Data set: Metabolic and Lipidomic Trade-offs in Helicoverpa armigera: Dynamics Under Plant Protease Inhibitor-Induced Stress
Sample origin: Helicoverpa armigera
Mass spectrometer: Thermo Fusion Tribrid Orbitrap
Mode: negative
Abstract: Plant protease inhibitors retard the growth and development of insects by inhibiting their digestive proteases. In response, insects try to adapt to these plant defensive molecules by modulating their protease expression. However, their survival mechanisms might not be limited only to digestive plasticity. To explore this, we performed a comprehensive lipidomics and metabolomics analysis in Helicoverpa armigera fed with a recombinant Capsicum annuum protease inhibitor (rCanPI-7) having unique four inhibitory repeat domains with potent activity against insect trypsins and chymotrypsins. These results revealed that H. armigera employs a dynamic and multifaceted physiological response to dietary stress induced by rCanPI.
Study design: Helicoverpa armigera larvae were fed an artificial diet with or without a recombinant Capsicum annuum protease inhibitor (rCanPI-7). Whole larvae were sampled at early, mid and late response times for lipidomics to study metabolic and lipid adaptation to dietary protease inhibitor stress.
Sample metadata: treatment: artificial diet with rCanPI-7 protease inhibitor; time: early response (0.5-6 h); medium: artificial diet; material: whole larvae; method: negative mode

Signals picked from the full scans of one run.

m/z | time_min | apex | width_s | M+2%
473.208 | 2.29 | 4.7e4 | 7 | -
479.382 | 2.29 | 4.7e4 | 7 | -
602.321 | 2.29 | 3.7e4 | 11 | -
858.564 | 2.29 | 3.6e4 | 9 | -
576.205 | 2.29 | 2.9e4 | 14 | -
1073.637 | 2.29 | 2.7e4 | 9 | 47
770.464 | 2.29 | 2.5e4 | 14 | -
561.361 | 2.29 | 2.3e4 | 9 | -
562.325 | 2.29 | 2.2e4 | 12 | -
616.292 | 2.29 | 2.0e4 | 18 | -
802.472 | 2.29 | 1.8e4 | 11 | -
505.299 | 2.29 | 1.7e4 | 7 | -
505.259 | 2.29 | 1.5e4 | 19 | -
622.209 | 2.29 | 1.5e4 | 34 | -
649.324 | 2.29 | 1.5e4 | 12 | -
1045.649 | 2.29 | 1.4e4 | 7 | -
888.611 | 2.29 | 1.1e4 | 14 | -
951.549 | 2.29 | 1.1e4 | 16 | -
1093.586 | 2.29 | 1.0e4 | 19 | -
563.841 | 2.29 | 9.4e3 | 12 | -
476.249 | 2.32 | 8.1e4 | 14 | -
1074.593 | 2.32 | 6.4e4 | 18 | 18
608.356 | 2.32 | 2.4e4 | 16 | -
1083.734 | 2.32 | 2.4e4 | 9 | -
613.340 | 2.32 | 1.7e4 | 19 | -
1079.574 | 2.32 | 1.3e4 | 14 | -
832.548 | 2.32 | 1.2e4 | 9 | -
677.391 | 2.32 | 1.0e4 | 21 | -
248.903 | 2.32 | 9.5e3 | 12 | -
479.296 | 2.35 | 9.4e4 | 18 | -
476.323 | 2.35 | 4.0e4 | 16 | -
846.564 | 2.35 | 3.2e4 | 9 | -
476.232 | 2.35 | 3.0e4 | 16 | -
476.341 | 2.35 | 2.0e4 | 11 | -
616.304 | 2.35 | 1.9e4 | 19 | -
621.201 | 2.35 | 1.2e4 | 25 | -
1015.602 | 2.35 | 1.0e4 | 14 | -
682.322 | 2.35 | 9.5e3 | 18 | -
476.318 | 2.38 | 5.0e4 | 14 | -
1065.607 | 2.38 | 3.2e4 | 30 | -
631.348 | 2.38 | 2.7e4 | 16 | -
816.578 | 2.38 | 2.6e4 | 32 | -
565.375 | 2.38 | 2.0e4 | 19 | -
476.174 | 2.38 | 1.9e4 | 18 | -
564.200 | 2.38 | 1.5e4 | 19 | -
614.346 | 2.38 | 1.2e4 | 7 | -
998.560 | 2.38 | 1.0e4 | 16 | -
899.616 | 2.38 | 9.8e3 | 12 | -
426.269 | 2.41 | 2.6e4 | 14 | -
476.392 | 2.41 | 1.7e4 | 16 | -
476.200 | 2.41 | 1.5e4 | 18 | -
407.322 | 2.41 | 1.3e4 | 16 | -
476.177 | 2.41 | 1.2e4 | 23 | -
1126.575 | 2.41 | 1.0e4 | 21 | -
519.320 | 2.44 | 7.8e4 | 16 | -
1004.618 | 2.44 | 5.6e4 | 18 | 25
522.304 | 2.44 | 1.4e4 | 18 | -
596.335 | 2.46 | 9.1e4 | 16 | -
468.335 | 2.46 | 7.8e4 | 16 | -
485.304 | 2.46 | 5.7e4 | 27 | -
962.571 | 2.46 | 5.2e4 | 21 | 23
507.217 | 2.46 | 5.0e4 | 12 | -
485.299 | 2.46 | 4.9e4 | 21 | -
567.272 | 2.46 | 3.9e4 | 12 | -
492.309 | 2.46 | 3.5e4 | 14 | -
408.307 | 2.46 | 2.8e4 | 14 | -
485.309 | 2.46 | 2.2e4 | 27 | -
930.585 | 2.46 | 2.2e4 | 16 | -
779.468 | 2.46 | 2.1e4 | 16 | -
543.329 | 2.46 | 1.8e4 | 12 | -
777.577 | 2.46 | 1.2e4 | 11 | -
781.520 | 2.46 | 1.2e4 | 16 | -
407.276 | 2.49 | 8.5e4 | 9 | -
470.289 | 2.49 | 7.6e4 | 14 | -
407.273 | 2.49 | 2.9e4 | 16 | -
407.318 | 2.49 | 2.6e4 | 9 | -
535.206 | 2.49 | 1.1e4 | 18 | -
906.561 | 2.52 | 4.4e4 | 21 | 12
994.615 | 2.52 | 4.0e4 | 18 | -
393.277 | 2.52 | 2.3e4 | 14 | -
533.337 | 2.52 | 2.3e4 | 12 | -
574.256 | 2.52 | 1.5e4 | 37 | -
476.347 | 2.52 | 1.5e4 | 14 | -
537.251 | 2.52 | 1.4e4 | 27 | -
407.267 | 2.52 | 1.3e4 | 11 | -
530.335 | 2.52 | 1.2e4 | 14 | -
599.360 | 2.52 | 1.1e4 | 27 | -
521.286 | 2.52 | 1.0e4 | 11 | -
409.745 | 2.52 | 1.0e4 | 16 | -
774.532 | 2.52 | 1.0e4 | 16 | -
404.863 | 2.52 | 9.3e3 | 14 | -
552.218 | 2.55 | 2.6e4 | 20 | -
1125.571 | 2.55 | 1.4e4 | 32 | -
983.614 | 2.55 | 9.6e3 | 12 | -
623.321 | 2.58 | 4.5e4 | 27 | -
477.300 | 2.58 | 3.6e4 | 9 | -
397.296 | 2.58 | 9.6e3 | 79 | -
464.279 | 2.61 | 5.5e4 | 25 | -
536.299 | 2.61 | 3.9e4 | 16 | -
483.274 | 2.61 | 3.7e4 | 20 | -
